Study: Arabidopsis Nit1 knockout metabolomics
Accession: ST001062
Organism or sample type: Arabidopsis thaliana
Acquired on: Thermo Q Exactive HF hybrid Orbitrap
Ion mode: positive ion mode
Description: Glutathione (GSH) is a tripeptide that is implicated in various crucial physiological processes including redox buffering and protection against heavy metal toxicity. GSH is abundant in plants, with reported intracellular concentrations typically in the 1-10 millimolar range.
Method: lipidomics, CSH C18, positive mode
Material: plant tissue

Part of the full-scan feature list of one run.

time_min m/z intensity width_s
0.45 303.1342 8.3e5 2
0.45 302.1235 7.8e5 2
0.45 401.1217 7.1e5 1
0.45 191.0816 7.0e5 2
0.45 523.3484 6.9e5 1
0.45 557.2730 6.9e5 1
0.45 393.1891 6.9e5 1
0.45 307.2634 6.8e5 1
0.45 147.0442 6.6e5 2
0.45 147.0554 6.5e5 2
0.45 163.1118 6.5e5 2
0.45 525.3633 6.3e5 1
0.45 151.0755 6.2e5 2
0.45 418.2075 6.2e5 2
0.45 603.2817 6.2e5 2
0.45 323.1241 6.2e5 2
0.45 209.1175 6.1e5 2
0.45 538.3591 5.9e5 1
0.45 210.0620 5.9e5 2
0.45 195.0622 5.8e5 2
0.45 359.1702 5.7e5 2
0.45 351.1555 5.7e5 2
0.45 309.1211 5.6e5 1
0.45 165.1275 5.3e5 1
0.45 194.1177 5.3e5 1
0.45 266.1503 5.0e5 2
0.46 240.0820 2.6e6 2
0.46 133.0761 2.4e6 2
0.46 172.1333 1.5e6 2
0.46 235.1807 1.2e6 2
0.46 305.1498 1.1e6 2
0.46 380.1920 1.0e6 2
0.46 220.1367 9.9e5 2
0.46 543.3149 9.2e5 2
0.46 183.1017 7.3e5 3
0.46 191.1103 7.2e5 2
0.46 180.1019 7.0e5 3
0.46 170.1176 6.4e5 2
0.46 166.0158 6.3e5 2
0.46 285.1102 6.0e5 2
0.46 545.3299 5.6e5 2
0.46 227.1643 5.4e5 2
0.46 336.1080 5.5e6 2
0.46 215.9915 4.6e6 2
0.46 381.1660 2.3e6 2
0.46 353.1347 1.6e6 2
0.46 182.0272 9.3e5 2
0.46 138.1279 7.9e5 2
0.46 216.1597 7.7e5 2
0.46 198.1491 6.9e5 3
0.46 144.0479 6.4e5 2
0.46 228.1598 5.5e5 2
0.46 167.1068 5.4e5 2
0.47 179.0349 4.1e6 2
0.47 355.0640 3.1e6 1
0.47 247.1841 2.5e6 2
0.47 258.1339 1.4e6 2
0.47 289.2309 9.8e5 2
0.47 200.0176 9.3e5 2
0.47 279.0632 7.9e5 2
0.47 265.1410 5.3e5 2
0.48 230.1754 3.3e6 2
0.48 212.0920 1.7e6 2
0.48 239.1281 1.4e6 2
0.48 179.1067 1.4e6 2
0.48 268.1313 9.6e5 1
0.48 236.1131 9.5e5 2
0.48 284.1858 8.0e5 2
0.48 235.0732 7.6e5 2
0.48 214.1438 5.1e5 2
0.48 237.1092 4.3e6 2
0.48 242.1753 3.7e6 2
0.48 212.1648 3.7e6 3
0.48 128.0530 2.4e6 2
0.48 275.2333 1.1e6 2
0.48 423.2027 1.1e6 2
0.48 251.1856 1.0e6 2
0.48 217.1073 1.0e6 2
0.48 193.0505 9.5e5 2
0.48 230.0073 9.4e5 2
0.48 152.0708 7.3e5 2
0.48 447.1768 6.6e5 2
0.48 256.1547 6.0e5 2
0.48 420.2231 5.6e5 3
0.48 277.0838 5.1e5 2
0.49 209.2015 2.9e6 2
0.49 200.1647 1.6e6 2
0.49 261.2540 1.3e6 1
0.49 254.1520 1.1e6 1
0.49 274.2015 5.6e5 3
0.49 238.1780 5.3e5 2
0.50 168.1021 9.7e5 2
0.50 407.2081 6.9e5 1
0.50 183.0783 6.9e5 2
0.50 181.1588 5.2e5 2
0.50 282.1469 3.7e6 2
0.50 266.1729 2.4e6 2
0.50 207.1593 1.5e6 2
0.50 236.1318 1.1e6 2
0.50 181.1224 8.9e5 4
